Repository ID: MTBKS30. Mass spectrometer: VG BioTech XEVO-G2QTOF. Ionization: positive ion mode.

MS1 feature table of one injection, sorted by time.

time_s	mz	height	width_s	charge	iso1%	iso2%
511	288.624	1.7e2	3	-	-	-
511	336.273	1.5e2	6	-	-	-
512	492.272	7.5e2	5	-	-	-
512	412.205	4.1e2	5	-	-	-
512	418.244	3.3e2	3	-	-	-
512	184.074	3.0e2	4	-	-	-
512	181.123	2.2e2	5	-	-	-
512	295.225	1.8e2	8	-	-	-
512	452.243	5.0e2	6	1	21	-
512	135.080	2.0e2	5	-	-	-
512	121.060	1.5e2	5	-	-	-
512	268.177	1.3e2	9	-	-	-
513	470.293	6.0e2	7	1	27	-
513	556.283	2.9e2	3	-	-	-
513	470.280	5.1e2	4	-	-	-
513	113.014	1.8e2	2	-	-	-
513	278.642	1.8e2	6	-	-	-
514	337.272	2.3e2	4	-	-	-
514	130.049	1.7e2	9	-	-	-
514	267.172	5.8e2	8	-	-	-
514	297.239	2.6e2	5	-	-	-
514	493.275	1.9e2	5	-	-	-
514	261.225	1.8e2	3	-	-	-
514	367.650	1.4e2	2	2	73	-
515	453.263	2.9e2	6	-	-	-
515	498.331	3.5e2	3	-	-	-
515	158.959	3.3e2	4	-	-	-
515	354.279	2.3e2	6	-	-	-
515	694.399	1.4e2	3	-	-	-
515	153.126	1.6e2	4	-	-	-
516	279.232	3.4e2	8	-	-	-
516	223.988	1.9e2	4	-	-	-
518	176.091	1.9e2	7	-	-	-
518	116.070	1.7e2	6	-	-	-
518	275.200	5.1e2	5	-	-	-
518	294.218	3.2e2	6	-	-	-
519	199.172	2.3e2	3	-	-	-
519	188.955	1.9e2	6	-	-	-
519	158.005	1.7e2	7	-	-	-
519	143.957	1.7e2	6	-	-	-
519	112.515	1.5e2	3	-	-	-
519	90.505	3.8e2	12	-	-	-
519	163.039	3.5e2	5	-	-	-
519	297.251	1.6e2	2	-	-	-
520	131.531	1.7e2	6	-	-	-
520	284.914	1.4e2	2	-	-	-
520	469.256	7.8e2	5	-	-	-
520	138.056	2.4e2	1	-	-	-
520	130.050	2.4e2	6	-	-	-
520	142.991	1.6e2	2	-	-	-
520	451.253	1.4e2	1	-	-	-
520	469.262	7.5e2	5	-	-	-
520	507.221	1.9e2	2	-	-	-
521	279.231	2.9e2	6	-	-	-
521	140.997	1.8e2	2	-	-	-
521	470.249	1.7e2	1	-	-	-
521	225.183	1.4e2	3	-	-	-
521	188.960	1.9e2	3	-	-	-
522	477.285	3.1e2	6	-	-	-
522	213.185	2.0e2	1	-	-	-
522	158.963	2.6e2	20	-	-	-
522	169.978	1.9e2	4	-	-	-
522	251.136	1.7e2	4	-	-	-
522	470.272	1.6e2	3	-	-	-
522	281.246	2.9e2	3	-	-	-
522	186.977	2.2e2	3	-	-	-
522	130.968	1.8e2	2	-	-	-
522	135.078	1.5e2	4	-	-	-
522	337.269	1.4e2	3	-	-	-
522	500.331	1.3e2	2	-	-	-
523	492.266	1.7e2	3	-	-	-
523	455.280	1.6e2	2	-	-	-
523	437.270	4.5e2	2	1	18	-
523	156.992	2.0e2	4	-	-	-
523	452.240	2.0e2	4	-	-	-
523	472.302	1.9e2	2	-	-	-
524	470.265	2.6e2	2	-	-	-
524	527.393	2.4e2	3	-	-	-
524	147.930	2.4e2	3	-	-	-
524	158.000	1.7e2	4	-	-	-
524	337.276	1.7e2	6	-	-	-
524	141.984	2.4e2	10	-	-	-
524	297.245	2.3e2	5	-	-	-
524	114.016	1.4e2	2	-	-	-
525	139.990	4.2e2	5	-	-	-
525	494.324	3.7e2	4	-	-	-
526	523.278	2.1e2	5	-	-	-
526	171.153	1.5e2	5	-	-	-
527	121.065	2.9e2	6	-	-	-
527	279.237	1.7e2	5	-	-	-
527	455.278	5.0e2	4	-	-	-
527	149.931	1.8e2	8	-	-	-
527	140.997	1.8e2	5	-	-	-
528	223.988	2.6e2	5	-	-	-
528	419.258	2.1e2	6	1	43	-
528	494.335	1.7e2	5	-	-	-
528	472.310	1.6e2	2	-	-	-
528	158.960	3.0e2	4	-	-	-
528	163.042	2.4e2	5	-	-	-
528	449.108	1.7e2	3	-	-	-
528	456.291	1.7e2	1	-	-	-
528	130.047	1.6e2	10	-	-	-
528	281.254	1.5e2	4	-	-	-
528	251.144	1.5e2	2	-	-	-
528	158.004	1.3e2	1	-	-	-
529	111.522	5.3e2	7	-	-	-
529	500.332	1.6e2	6	-	-	-
529	131.531	1.5e2	3	-	-	-
529	112.519	3.3e2	5	-	-	-
529	293.212	1.9e2	2	-	-	-
529	456.274	1.4e2	1	-	-	-
529	279.235	3.2e2	3	-	-	-
529	91.504	2.2e2	5	-	-	-
529	169.083	2.2e2	3	-	-	-
529	147.929	2.1e2	3	-	-	-
529	309.244	1.6e2	3	-	-	-
529	256.919	1.5e2	2	-	-	-
529	91.006	1.6e2	2	-	-	-
529	471.305	1.3e2	2	-	-	-
530	186.981	2.5e2	4	-	-	-
530	190.958	2.3e2	2	-	-	-
530	297.242	2.1e2	3	-	-	-
530	455.269	1.6e2	3	-	-	-
530	148.061	1.5e2	3	-	-	-
530	90.507	4.6e2	8	-	-	-
530	235.205	4.0e2	4	-	-	-
530	279.231	2.7e2	6	-	-	-
530	131.534	2.0e2	2	-	-	-
530	188.956	1.7e2	5	-	-	-
530	227.201	1.4e2	2	-	-	-
530	449.102	1.4e2	2	-	-	-
531	143.957	1.4e2	4	-	-	-
531	335.257	2.1e2	1	-	-	-
531	327.252	1.3e2	2	-	-	-
531	267.173	3.4e2	4	-	-	-
531	275.202	2.6e2	5	-	-	-
531	518.318	1.8e2	2	-	-	-
531	213.186	1.4e2	4	-	-	-
531	169.090	2.6e2	2	-	-	-
531	451.239	2.4e2	2	-	-	-
531	111.515	1.4e2	2	-	-	-
531	147.934	1.4e2	3	-	-	-
532	163.035	3.1e2	2	-	-	-
532	451.256	2.3e2	4	-	-	-
532	138.056	1.8e2	5	-	-	-
532	140.993	1.9e2	8	-	-	-
532	277.214	1.5e2	4	-	-	-
532	295.229	3.4e2	5	-	-	-
532	451.247	3.3e2	4	-	-	-
532	121.067	2.1e2	2	-	-	-
532	116.073	1.6e2	2	-	-	-
532	148.061	2.0e2	1	-	-	-
532	176.090	1.6e2	3	-	-	-
532	163.048	1.5e2	1	-	-	-
533	158.962	2.7e2	3	-	-	-
533	156.992	2.6e2	1	-	-	-
533	135.080	2.4e2	7	-	-	-
533	227.200	1.5e2	2	-	-	-
533	113.021	2.0e2	3	-	-	-
533	188.960	1.8e2	2	-	-	-
533	158.006	1.4e2	2	-	-	-
533	267.177	2.3e2	2	-	-	-
534	251.137	1.5e2	2	-	-	-
534	90.505	3.6e2	3	-	-	-
534	91.503	2.7e2	2	-	-	-
534	149.931	1.7e2	4	-	-	-
534	171.147	2.0e2	2	-	-	-
534	297.241	1.9e2	2	-	-	-
535	113.016	3.1e2	4	-	-	-
535	91.507	2.0e2	2	-	-	-
535	131.533	1.8e2	4	-	-	-
535	138.055	1.6e2	2	-	-	-
535	223.987	2.0e2	6	-	-	-
535	141.982	3.4e2	1	-	-	-
535	169.086	2.8e2	3	-	-	-
535	121.064	2.7e2	3	-	-	-
535	147.930	2.5e2	3	-	-	-
536	156.988	1.6e2	4	-	-	-
536	182.960	1.5e2	4	-	-	-
536	451.254	1.4e2	2	-	-	-
536	158.961	2.9e2	8	-	-	-
536	449.111	2.2e2	2	-	-	-
536	130.047	1.7e2	4	-	-	-
536	171.150	1.4e2	1	-	-	-
536	277.218	4.9e2	3	-	-	-
536	116.069	2.4e2	2	-	-	-
536	169.083	1.7e2	3	-	-	-
536	199.177	1.4e2	3	-	-	-
538	85.076	1.4e2	5	-	-	-
538	190.959	2.0e2	2	-	-	-
538	110.021	2.0e2	6	-	-	-
538	184.981	6.4e2	2	-	-	-
538	111.523	3.7e2	4	-	-	-
538	263.236	2.0e2	3	-	-	-
539	297.245	2.4e2	3	-	-	-
539	148.061	1.9e2	1	-	-	-
539	121.062	1.8e2	2	-	-	-
539	169.088	2.7e2	5	-	-	-
539	130.050	2.0e2	5	-	-	-
540	190.955	1.8e2	1	-	-	-
540	153.129	1.7e2	5	-	-	-
540	277.212	3.5e2	3	-	-	-
540	163.038	3.1e2	9	-	-	-
540	109.522	1.4e2	3	-	-	-
541	112.519	3.3e2	5	-	-	-
541	297.240	2.6e2	2	-	-	-
541	470.262	1.5e2	2	-	-	-
541	435.244	2.4e2	1	-	-	-
541	131.531	1.8e2	3	-	-	-
541	451.246	1.3e2	2	-	-	-
541	156.992	2.1e2	4	-	-	-
541	148.063	1.8e2	1	-	-	-
541	498.321	3.6e2	3	1	35	-
541	141.985	2.2e2	3	-	-	-
542	470.275	1.9e2	2	-	-	-
542	436.261	1.5e2	4	-	-	-
542	169.085	3.1e2	1	-	-	-
542	470.300	2.3e2	2	-	-	-
542	449.104	1.8e2	1	-	-	-
542	182.959	1.4e2	1	-	-	-
542	417.243	1.4e2	1	-	-	-
542	451.261	2.3e2	2	-	-	-
542	213.181	1.5e2	2	-	-	-
543	90.506	5.4e2	9	-	-	-
543	498.331	3.3e2	1	-	-	-
543	435.254	5.8e2	3	-	-	-
543	121.065	2.6e2	4	-	-	-
543	469.262	2.0e2	4	-	-	-
543	130.047	1.9e2	3	-	-	-
543	267.175	4.2e2	4	-	-	-
543	190.958	2.2e2	2	-	-	-
543	91.503	2.2e2	2	-	-	-
543	156.989	1.7e2	3	-	-	-
543	251.142	1.6e2	4	-	-	-
543	195.989	1.4e2	6	-	-	-
544	470.293	2.3e2	3	-	-	-
544	223.990	2.2e2	6	-	-	-
544	149.931	2.0e2	6	-	-	-
544	85.077	1.9e2	2	-	-	-
544	499.329	1.4e2	2	-	-	-
544	223.986	3.3e2	1	-	-	-
544	188.960	1.8e2	2	-	-	-
544	337.281	1.7e2	2	-	-	-
544	169.084	3.5e2	6	-	-	-
544	498.310	1.5e2	2	-	-	-
544	131.535	1.4e2	1	-	-	-
545	281.250	2.8e2	3	-	-	-
545	110.021	2.4e2	2	-	-	-
545	471.284	1.5e2	2	-	-	-
545	337.273	8.1e2	4	1	20	-
545	284.332	6.3e2	6	-	-	-
545	113.017	3.6e2	5	-	-	-
545	90.511	2.2e2	1	-	-	-
545	138.054	1.6e2	5	-	-	-
546	186.981	3.4e2	10	-	-	-
546	140.993	1.5e2	3	-	-	-
546	370.165	1.4e2	3	-	-	-
548	158.958	1.9e2	6	-	-	-
548	289.633	3.1e2	4	-	-	-
548	337.160	1.5e2	4	-	-	-
549	452.239	5.5e2	5	-	-	-
549	184.072	5.0e2	5	-	-	-
549	412.209	4.2e2	5	-	-	-
549	147.932	2.0e2	11	-	-	-
549	140.996	2.0e2	2	-	-	-
549	548.299	1.8e2	2	-	-	-
549	279.643	2.7e2	3	-	-	-
549	190.956	2.1e2	1	-	-	-
549	453.254	2.0e2	5	-	-	-
549	188.953	1.6e2	6	-	-	-
551	286.126	4.9e2	3	-	-	-
551	243.211	5.4e2	4	-	-	-
552	135.079	2.8e2	4	-	-	-
552	156.991	2.1e2	6	-	-	-
552	149.130	1.4e2	6	-	-	-
553	497.311	9.0e2	6	-	-	-
553	279.233	4.5e2	6	-	-	-
553	532.329	3.3e2	8	-	-	-
553	223.989	3.2e2	3	-	-	-
553	309.210	2.7e2	3	-	-	-
553	336.265	2.3e2	6	-	-	-
553	532.351	6.2e2	6	1	32	-
553	140.993	1.6e2	4	-	-	-
553	287.133	1.6e2	4	-	-	-
554	287.120	2.5e2	5	-	-	-
554	537.304	2.0e2	7	-	-	-
554	186.981	3.2e2	5	-	-	-
556	91.505	3.5e2	3	-	-	-
556	190.955	2.0e2	4	-	-	-
556	94.043	1.4e2	3	-	-	-
556	101.070	1.7e2	4	-	-	-
556	147.928	1.5e2	7	-	-	-
557	113.018	3.1e2	5	-	-	-
557	195.995	1.6e2	3	-	-	-
557	335.259	1.4e2	2	-	-	-
557	171.147	1.4e2	8	-	-	-
557	121.066	2.4e2	6	-	-	-
557	251.145	1.5e2	2	-	-	-
558	163.039	2.9e2	15	-	-	-
558	465.252	2.0e2	5	-	-	-
559	312.266	2.4e2	4	-	-	-
559	130.048	1.6e2	3	-	-	-
559	223.988	2.2e2	5	-	-	-
559	165.983	1.6e2	5	-	-	-
560	141.982	4.6e2	2	-	-	-
560	355.103	1.3e2	8	-	-	-
560	148.058	1.4e2	2	-	-	-
560	112.518	3.9e2	3	-	-	-
560	522.355	3.3e2	5	-	-	-
560	452.245	2.2e2	4	-	-	-
561	113.015	2.6e2	3	-	-	-
561	131.533	2.2e2	5	-	-	-
561	290.608	1.9e2	2	-	-	-
561	130.052	2.4e2	4	-	-	-
561	121.063	2.3e2	9	-	-	-
561	176.096	1.4e2	2	-	-	-
562	223.983	2.0e2	5	-	-	-
562	354.278	3.2e2	4	-	-	-
562	261.217	3.1e2	5	-	-	-
562	116.071	1.4e2	3	-	-	-
562	532.344	1.3e2	6	-	-	-
562	553.284	3.9e2	6	-	-	-
562	135.082	1.8e2	6	-	-	-
563	195.993	2.3e2	7	-	-	-
563	290.617	2.2e2	4	-	-	-
563	267.172	1.5e2	4	-	-	-
563	521.234	1.4e2	7	-	-	-
563	277.219	1.4e2	7	-	-	-
563	147.931	2.2e2	5	-	-	-
563	148.060	1.8e2	5	-	-	-
565	203.182	1.9e2	6	-	-	-
565	483.264	1.5e2	4	-	-	-
565	176.087	1.4e2	7	-	-	-
566	312.261	3.8e2	8	-	-	-
566	623.246	3.2e2	4	-	-	-
566	465.258	3.2e2	4	1	28	-
566	178.992	1.4e2	4	-	-	-
566	186.986	3.6e2	3	-	-	-
566	326.376	1.7e2	2	-	-	-
566	447.258	1.6e2	5	-	-	-
566	171.150	1.5e2	3	-	-	-
566	85.078	1.5e2	4	-	-	-
566	295.225	1.4e2	7	-	-	-
566	91.504	3.0e2	3	-	-	-
566	219.177	1.6e2	1	-	-	-
566	483.269	1.7e2	7	-	-	-
566	138.057	1.5e2	3	-	-	-
566	277.214	1.4e2	1	-	-	-
567	623.266	1.3e2	1	-	-	-
567	331.291	2.6e2	2	-	-	-
567	135.080	2.0e2	4	-	-	-
567	356.158	1.6e2	3	-	-	-
567	227.198	1.6e2	3	-	-	-
567	90.509	3.1e2	2	-	-	-
567	190.956	1.8e2	1	-	-	-
567	154.969	1.4e2	1	-	-	-
568	176.092	1.6e2	4	-	-	-
568	153.126	1.6e2	2	-	-	-
568	110.019	1.6e2	2	-	-	-
569	158.960	2.7e2	11	-	-	-
569	141.980	1.6e2	2	-	-	-
569	169.084	2.5e2	12	-	-	-
569	465.264	3.3e2	4	-	-	-
569	156.990	2.9e2	1	-	-	-
569	91.504	2.5e2	1	-	-	-
570	521.227	1.4e2	2	-	-	-
570	169.088	3.1e2	2	-	-	-
570	284.912	2.1e2	4	-	-	-
570	109.523	1.8e2	2	-	-	-
570	90.508	5.5e2	2	-	-	-
570	163.038	3.6e2	3	-	-	-
570	190.956	2.7e2	2	-	-	-
570	188.957	2.3e2	2	-	-	-
570	138.053	1.9e2	2	-	-	-
571	186.980	4.5e2	7	-	-	-
571	251.135	2.0e2	2	-	-	-
571	148.060	2.0e2	2	-	-	-
571	131.534	2.3e2	2	-	-	-
571	112.516	2.3e2	1	-	-	-
571	279.229	2.8e2	2	-	-	-
571	149.930	2.0e2	2	-	-	-
572	121.065	2.3e2	7	-	-	-
572	147.929	1.8e2	2	-	-	-
572	521.215	1.6e2	2	-	-	-
572	116.071	1.4e2	5	-	-	-
572	280.235	1.3e2	3	-	-	-
572	465.256	2.4e2	3	-	-	-
572	140.995	2.2e2	3	-	-	-
572	255.232	3.0e2	12	-	-	-
572	163.035	2.1e2	2	-	-	-
572	483.266	1.4e2	4	-	-	-
572	312.262	3.6e2	4	-	-	-
572	135.080	2.0e2	6	-	-	-
572	449.109	1.7e2	3	-	-	-
572	165.984	1.4e2	9	-	-	-
572	132.533	1.3e2	4	-	-	-
573	91.502	2.3e2	6	-	-	-
573	131.532	2.2e2	6	-	-	-
573	153.130	1.7e2	5	-	-	-
573	195.992	2.0e2	7	-	-	-
